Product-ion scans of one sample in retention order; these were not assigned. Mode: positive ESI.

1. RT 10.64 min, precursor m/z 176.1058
MZ: 135.0790,176.1056,134.0712,82.0530,95.0608,94.0530,136.0856,108.0684,161.0819,93.0452,153.0894,120.0557,122.0714,136.0740
rel_int: 100.00,63.18,55.22,34.33,23.07,16.25,10.89,10.46,8.69,8.06,7.60,6.90,5.08,4.85

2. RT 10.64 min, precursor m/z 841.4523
MZ: 103.0757,147.1014,89.0602,225.0463,147.0469,95.0162,133.0860,91.0578,104.0790,299.0615,87.0446,167.0574,117.0922,145.0697
rel_int: 100.00,18.46,13.02,8.14,7.78,7.07,6.93,6.46,5.50,5.24,4.52,3.46,3.37,3.16

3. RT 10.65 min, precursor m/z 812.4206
MZ: 103.0757,147.1015,89.0602,147.0472,95.0172,133.0862,299.0619,104.0801,91.0588,225.0458,167.0571,87.0452,359.0331,227.0247
rel_int: 100.00,20.26,13.02,7.81,7.59,6.96,6.81,6.49,5.44,5.27,3.77,3.75,3.52,3.49

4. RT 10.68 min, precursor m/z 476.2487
MZ: 155.0701,433.2069,200.2371,173.0806,434.2100,217.1069,389.1794,111.0442,201.2435,156.0756,83.0503,390.1884,261.1371,103.0768
rel_int: 100.00,87.45,63.48,23.28,19.56,17.82,14.58,12.13,11.48,8.12,5.76,3.28,2.49,2.08

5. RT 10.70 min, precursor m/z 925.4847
MZ: 103.0757,147.1016,89.0602,147.0470,104.0790,225.0456,133.0860,95.0166,91.0579,299.0629,87.0454,167.0576,447.3553,145.0692
rel_int: 100.00,19.26,11.19,8.17,7.60,6.10,6.00,5.94,5.11,4.24,3.52,3.37,2.92,2.80

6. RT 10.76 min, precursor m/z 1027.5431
MZ: 103.0757,147.1014,89.0602,104.0802,147.0488,95.0171,133.0873,225.0446,299.0659,495.2825,91.0583
rel_int: 100.00,20.46,11.52,5.47,4.86,4.85,4.46,3.63,2.58,2.33,2.17

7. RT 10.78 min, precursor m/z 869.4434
MZ: 103.0757,147.1033,226.9514,158.9658,89.0612,90.9780,407.2280,869.4336,95.0169,104.0798,451.2565,147.0483,319.1756,91.0585
rel_int: 100.00,15.33,14.11,7.81,7.10,6.34,5.77,5.67,3.32,3.04,3.03,3.02,2.68,2.58

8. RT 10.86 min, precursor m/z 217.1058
MZ: 155.0701,173.0807,217.1053,111.0443,129.0546,172.1330,83.0496,101.0601,175.0976,156.0738,199.0964,89.0601,174.0844,110.0717
rel_int: 100.00,76.22,71.88,54.49,23.74,17.04,15.04,14.03,10.38,10.21,9.52,8.50,7.41,6.71

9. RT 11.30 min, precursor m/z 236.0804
MZ: 213.9224,236.0802,201.9224,203.9382,183.9119,169.9329,155.0699,231.9330,219.9330,214.0853,163.0276,214.9255,193.0968,173.0810
rel_int: 100.00,23.85,23.24,22.33,21.17,20.92,18.97,16.50,14.05,8.78,8.06,7.81,7.50,7.43

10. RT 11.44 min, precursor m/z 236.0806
MZ: 213.9224,201.9225,169.9327,203.9381,236.0801,183.9121,231.9327,155.0701,219.9331,163.0275,214.9225,185.9278,213.8938,214.0859
rel_int: 100.00,21.85,20.07,19.45,17.46,16.71,16.49,14.75,10.09,6.93,6.87,5.29,4.76,4.54

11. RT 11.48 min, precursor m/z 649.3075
MZ: 155.0700,217.1069,173.0809,111.0454,605.2941,156.0753,217.1992,199.8511,264.0299
rel_int: 100.00,39.04,35.28,17.86,9.23,5.77,5.09,4.81,4.31

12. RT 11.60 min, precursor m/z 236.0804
MZ: 213.9225,201.9225,203.9383,236.0803,169.9328,231.9330,183.9122,155.0702,219.9330,214.9263,163.0275,185.9280,193.0974,214.0888
rel_int: 100.00,23.46,22.07,20.10,19.74,18.66,18.64,13.49,9.69,7.46,7.39,5.94,4.48,4.34

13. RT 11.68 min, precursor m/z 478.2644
MZ: 155.0700,433.2074,434.2197,156.0755,217.1099,84.9607,321.7063,343.1231,246.7627
rel_int: 100.00,51.07,12.94,9.57,9.32,9.16,8.34,7.09,6.96

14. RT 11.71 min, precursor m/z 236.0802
MZ: 213.9225,201.9225,203.9382,169.9327,183.9119,231.9330,236.0804,155.0701,219.9332,214.9262,163.0275,185.9278,214.0861,173.0806
rel_int: 100.00,24.63,23.56,21.35,18.91,18.90,17.15,15.41,10.89,7.61,6.46,5.83,5.11,4.78

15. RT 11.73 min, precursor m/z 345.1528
MZ: 345.1515,155.0722,173.0832,322.8689,217.1092,111.0448,309.8583,129.0562,136.0965,190.0241,209.1376
rel_int: 100.00,22.23,13.67,9.44,3.71,2.81,2.33,2.19,1.92,1.90,1.86

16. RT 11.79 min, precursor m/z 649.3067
MZ: 155.0700,173.0832,217.1109,111.0454,156.0748,493.7081,389.1924,549.8028,122.0173
rel_int: 100.00,23.01,21.81,8.65,5.57,4.36,4.18,4.14,3.75

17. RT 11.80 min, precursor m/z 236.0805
MZ: 213.9223,201.9225,203.9382,236.0802,169.9327,183.9121,155.0702,231.9326,163.0274,219.9328,214.9265,185.9274,193.0970,214.0857
rel_int: 100.00,26.66,23.12,22.69,20.83,18.91,18.29,16.85,10.95,9.02,8.07,5.54,5.28,4.84

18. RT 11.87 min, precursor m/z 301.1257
MZ: 301.1255,224.9016,251.8889,254.8509,155.0722,269.8532,206.8894,226.8958,195.8992,279.8813,79.9814,132.1530
rel_int: 100.00,15.69,14.06,10.49,9.73,3.82,3.46,3.38,2.93,2.84,2.69,2.58

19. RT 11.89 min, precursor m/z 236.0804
MZ: 213.9224,201.9224,169.9325,203.9380,236.0802,155.0701,231.9329,183.9120,219.9328,214.9264,163.0275,185.9276,214.0886,173.0807
rel_int: 100.00,24.87,20.26,19.92,19.90,18.57,17.71,16.54,8.94,7.74,7.60,6.71,6.10,4.57

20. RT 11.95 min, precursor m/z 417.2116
MZ: 155.0728,173.0839,217.1111,111.0459,345.1620,129.0562,101.0613,156.0764,174.0858,84.9609,342.1572,83.0508,147.0666,201.1705
rel_int: 100.00,77.83,50.63,38.13,21.20,8.86,8.09,7.94,6.20,5.44,5.02,4.92,4.57,4.55

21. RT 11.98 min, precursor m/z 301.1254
MZ: 301.1256,251.8885,224.9010,254.8483,155.0717,206.8897,277.8676,268.8549,231.8551,180.1019,139.0891,244.7831
rel_int: 100.00,11.39,11.21,8.26,5.18,4.53,4.51,3.80,3.20,2.80,2.74,2.71

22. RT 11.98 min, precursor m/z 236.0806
MZ: 213.9224,236.0802,201.9224,155.0702,169.9328,203.9383,231.9331,183.9147,219.9333,163.0276,214.9224,214.0857,173.0806,185.9280
rel_int: 100.00,28.78,25.73,24.71,21.45,20.15,18.07,17.97,11.76,11.70,8.45,7.93,7.12,6.89

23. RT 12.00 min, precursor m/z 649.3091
MZ: 155.0702,217.1103,173.0833,111.0451,129.0561,156.0750,111.0811,98.1244,115.0654
rel_int: 100.00,22.39,22.31,4.00,3.89,3.77,3.66,3.55,3.23

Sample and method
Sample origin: Homo sapiens
MS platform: Q Exactive
Study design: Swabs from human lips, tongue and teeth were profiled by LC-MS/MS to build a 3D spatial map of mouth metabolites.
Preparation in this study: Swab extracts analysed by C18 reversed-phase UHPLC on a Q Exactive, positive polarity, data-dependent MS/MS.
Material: mouth swab
Method: C18 RP-UHPLC, Q Exactive, positive mode
Title: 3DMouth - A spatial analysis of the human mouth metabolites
